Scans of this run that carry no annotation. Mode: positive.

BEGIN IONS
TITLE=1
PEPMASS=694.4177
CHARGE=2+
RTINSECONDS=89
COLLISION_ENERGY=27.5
99.0447 43
107.0710 20
109.0657 21
111.0444 79
113.0598 74
117.0919 23
130.0871 25
131.0712 60
133.0863 999
134.0897 80
137.0607 62
151.0970 26
155.0708 93
175.0978 59
177.1128 263
178.1171 21
195.1238 66
199.0976 53
221.1390 48
239.1505 78
243.1244 61
283.1767 55
287.1518 31
327.2026 39
331.1773 42
375.2029 27
1349.7069 32
1350.7050 21
END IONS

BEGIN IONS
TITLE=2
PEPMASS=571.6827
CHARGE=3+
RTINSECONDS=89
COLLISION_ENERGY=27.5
118.5499 387
132.1243 406
133.0857 906
190.3052 407
300.4801 598
347.5415 605
452.4760 571
1011.7875 999
END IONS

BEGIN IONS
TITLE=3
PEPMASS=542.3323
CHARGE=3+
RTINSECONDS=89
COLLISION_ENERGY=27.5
132.3579 405
133.3581 378
206.7836 561
337.8261 571
649.7649 657
1183.0968 879
1470.6389 999
1475.2444 937
1504.4843 846
END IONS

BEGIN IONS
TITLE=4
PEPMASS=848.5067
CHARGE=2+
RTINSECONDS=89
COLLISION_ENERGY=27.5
117.0912 65
119.7985 43
127.2371 48
129.7614 46
131.0705 68
133.0864 999
137.0602 65
151.4522 52
177.0985 57
177.1123 346
195.1236 81
243.1225 68
266.7336 71
302.0180 73
384.1876 73
389.3307 83
825.2433 97
1240.6613 94
1656.8849 378
1657.9406 470
1658.3174 113
1658.8550 98
1666.0754 132
END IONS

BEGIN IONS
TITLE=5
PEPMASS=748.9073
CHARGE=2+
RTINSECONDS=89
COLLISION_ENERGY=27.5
108.0449 130
133.0863 999
177.1130 230
243.1207 130
283.2584 140
324.2242 166
365.1580 168
409.1854 218
497.2342 226
503.7828 143
541.2632 293
585.2900 308
920.8332 170
1171.5813 290
1259.6477 301
1303.6670 325
1347.6827 297
END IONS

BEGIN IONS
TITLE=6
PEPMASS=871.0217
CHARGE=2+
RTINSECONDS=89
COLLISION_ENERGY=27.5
131.0706 76
133.0865 999
134.0896 94
137.0597 66
137.9239 55
177.1119 284
193.6716 70
283.1749 102
558.2079 116
670.4055 124
1101.3351 111
1701.8977 204
1702.9355 161
END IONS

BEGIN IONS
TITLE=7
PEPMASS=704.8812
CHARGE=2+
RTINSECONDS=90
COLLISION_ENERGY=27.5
118.7859 165
120.8401 177
133.0863 999
177.1131 266
254.2979 169
277.1054 172
453.2086 250
497.2354 368
541.2623 292
551.0103 183
562.8286 195
1127.5707 246
1171.5804 378
1215.6154 320
1259.6362 465
END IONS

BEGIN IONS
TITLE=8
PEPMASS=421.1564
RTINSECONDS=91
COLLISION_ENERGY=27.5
85.9269 21
91.9475 20
91.9526 47
102.0904 19
124.1446 20
380.2193 23
421.1621 999
END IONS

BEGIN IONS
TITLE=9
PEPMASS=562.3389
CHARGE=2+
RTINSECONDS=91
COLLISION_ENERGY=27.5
80.7367 411
89.0603 665
91.9482 937
91.9542 999
101.4640 462
119.2568 463
127.1271 430
131.3762 444
END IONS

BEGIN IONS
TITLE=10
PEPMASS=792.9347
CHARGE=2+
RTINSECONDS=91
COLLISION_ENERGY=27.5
121.6449 247
133.0859 999
146.6558 269
168.7494 265
177.1113 388
205.4099 325
241.0731 387
346.4471 407
382.1433 465
692.6948 529
1347.7128 604
1391.7406 547
1433.0790 589
END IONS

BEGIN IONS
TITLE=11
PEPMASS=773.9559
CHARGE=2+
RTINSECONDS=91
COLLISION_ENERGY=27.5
113.0596 78
130.0862 73
133.0862 999
135.9940 74
139.1611 69
143.4952 74
155.0704 109
158.3759 88
177.1131 228
215.6617 91
279.8700 99
1507.8500 374
1508.8459 933
END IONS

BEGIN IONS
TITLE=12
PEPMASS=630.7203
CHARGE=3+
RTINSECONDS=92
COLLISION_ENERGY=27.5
133.0859 999
175.6633 300
180.6659 304
190.1065 326
313.5597 376
736.5355 518
END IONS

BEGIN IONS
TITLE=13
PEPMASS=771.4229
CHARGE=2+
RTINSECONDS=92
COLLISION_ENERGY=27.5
119.1421 203
133.0864 999
177.1129 283
194.6026 239
197.6596 222
215.4850 253
315.4070 258
453.2091 295
592.8771 248
673.2116 219
1048.8738 235
1272.0883 257
1282.1770 234
1512.4417 277
END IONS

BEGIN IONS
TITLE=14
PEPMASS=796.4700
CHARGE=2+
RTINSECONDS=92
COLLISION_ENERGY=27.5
111.0442 89
133.0863 999
136.7056 92
155.0709 179
158.0025 96
159.2004 136
161.2321 130
175.9004 102
177.1127 276
652.3834 157
1044.9976 195
1552.8779 597
1553.8806 331
END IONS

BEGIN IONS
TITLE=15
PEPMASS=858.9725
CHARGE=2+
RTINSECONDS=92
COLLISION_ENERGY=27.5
120.0291 363
122.3059 376
133.0859 999
177.1114 518
179.4311 398
209.1314 480
211.9667 460
223.5569 429
248.1239 461
248.6068 500
313.4132 573
355.0021 603
525.7078 681
525.7855 741
670.3706 622
725.0798 782
END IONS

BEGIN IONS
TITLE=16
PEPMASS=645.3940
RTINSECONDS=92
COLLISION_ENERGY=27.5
74.0806 294
89.0600 999
91.9524 762
133.0860 647
496.1283 307
572.0169 341
END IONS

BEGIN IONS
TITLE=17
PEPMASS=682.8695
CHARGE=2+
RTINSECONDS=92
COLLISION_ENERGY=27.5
95.5654 327
97.0158 388
107.9043 540
110.0010 423
133.0865 999
171.1630 443
207.5375 370
247.7368 496
390.9848 460
618.2789 418
629.3811 415
834.2497 589
834.4440 439
1240.1852 555
END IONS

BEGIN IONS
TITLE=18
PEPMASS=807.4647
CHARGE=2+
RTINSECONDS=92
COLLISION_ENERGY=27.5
124.4204 156
133.0858 999
141.8270 207
159.8235 234
177.1118 235
177.2937 218
191.9937 232
193.2248 240
307.3390 265
382.3270 359
547.5918 301
618.8521 299
1091.5834 353
1289.2085 418
END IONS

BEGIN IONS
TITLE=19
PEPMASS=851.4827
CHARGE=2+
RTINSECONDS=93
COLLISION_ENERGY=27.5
133.0864 999
175.6099 325
177.1132 377
191.1074 387
405.0369 433
519.8264 416
1402.6858 488
1467.2098 504
END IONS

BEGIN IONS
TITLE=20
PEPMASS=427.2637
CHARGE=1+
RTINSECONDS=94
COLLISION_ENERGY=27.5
299.1476 5
427.2682 999
END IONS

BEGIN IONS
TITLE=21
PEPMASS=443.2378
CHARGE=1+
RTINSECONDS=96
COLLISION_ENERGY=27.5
67.9424 46
127.1093 55
335.7971 62
443.2417 999
END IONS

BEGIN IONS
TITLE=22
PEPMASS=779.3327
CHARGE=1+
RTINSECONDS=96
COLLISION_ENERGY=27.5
89.0602 126
91.9514 128
133.0866 112
136.1144 65
262.7214 70
279.7018 73
343.8857 82
351.8276 92
390.1129 82
700.1220 73
779.3404 999
END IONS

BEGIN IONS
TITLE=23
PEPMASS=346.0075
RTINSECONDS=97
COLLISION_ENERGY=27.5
91.9529 467
121.1607 297
129.8362 291
144.0086 314
188.0738 357
262.7547 302
284.9789 340
302.0314 999
315.3169 322
328.0088 357
END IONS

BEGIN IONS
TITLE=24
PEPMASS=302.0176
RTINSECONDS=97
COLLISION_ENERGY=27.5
112.0999 21
158.0605 73
227.1186 999
261.1468 22
270.1244 891
END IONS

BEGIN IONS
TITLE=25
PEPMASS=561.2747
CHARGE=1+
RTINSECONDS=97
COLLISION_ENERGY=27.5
59.0421 50
81.9212 55
89.0601 102
91.9494 130
128.9436 62
151.8818 66
233.8983 68
378.0604 71
430.2075 111
442.3599 62
514.2629 71
561.2805 999
END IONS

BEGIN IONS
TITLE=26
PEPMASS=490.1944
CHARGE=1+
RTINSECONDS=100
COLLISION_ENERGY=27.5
57.0340 423
74.0278 390
82.0973 469
86.8945 444
91.9500 999
344.3270 510
END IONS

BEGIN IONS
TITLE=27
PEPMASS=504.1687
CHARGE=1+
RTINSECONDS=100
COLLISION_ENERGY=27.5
50.0550 22
91.9518 140
125.0154 61
146.0605 714
175.0873 88
179.0627 51
203.1187 87
238.0998 49
267.0805 999
298.1220 33
504.1722 117
END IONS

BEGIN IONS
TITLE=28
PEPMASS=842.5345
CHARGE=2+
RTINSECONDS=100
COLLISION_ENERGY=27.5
127.4774 263
133.0860 999
161.5640 300
171.7410 359
175.0412 344
186.6330 298
259.1999 334
292.4904 356
400.6583 509
421.2245 379
907.7017 565
1223.4757 581
1415.2246 541
1461.8882 562
END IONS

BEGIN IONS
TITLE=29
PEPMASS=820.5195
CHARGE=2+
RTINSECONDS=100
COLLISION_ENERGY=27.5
133.0858 999
255.8907 323
269.1766 349
354.8596 395
375.3508 396
846.1932 514
871.5872 485
899.9406 495
949.5347 505
END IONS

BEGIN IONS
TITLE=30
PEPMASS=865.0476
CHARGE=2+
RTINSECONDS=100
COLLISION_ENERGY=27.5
120.6446 235
129.2692 239
133.0861 999
138.4843 273
161.6801 334
163.6114 295
177.1131 457
203.3854 388
374.0381 433
454.2403 418
END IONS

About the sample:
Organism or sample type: Mus musculus
MS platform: Thermo Q Exactive Orbitrap
Treatment: vehicle
Material: blood plasma
Medium: high-fat diet
Sample: chromatography: Reversed phase; Thermo Acclaim C30 (150 x 2.1mm,3um); diet: HFD; sample source: Plasma
Title: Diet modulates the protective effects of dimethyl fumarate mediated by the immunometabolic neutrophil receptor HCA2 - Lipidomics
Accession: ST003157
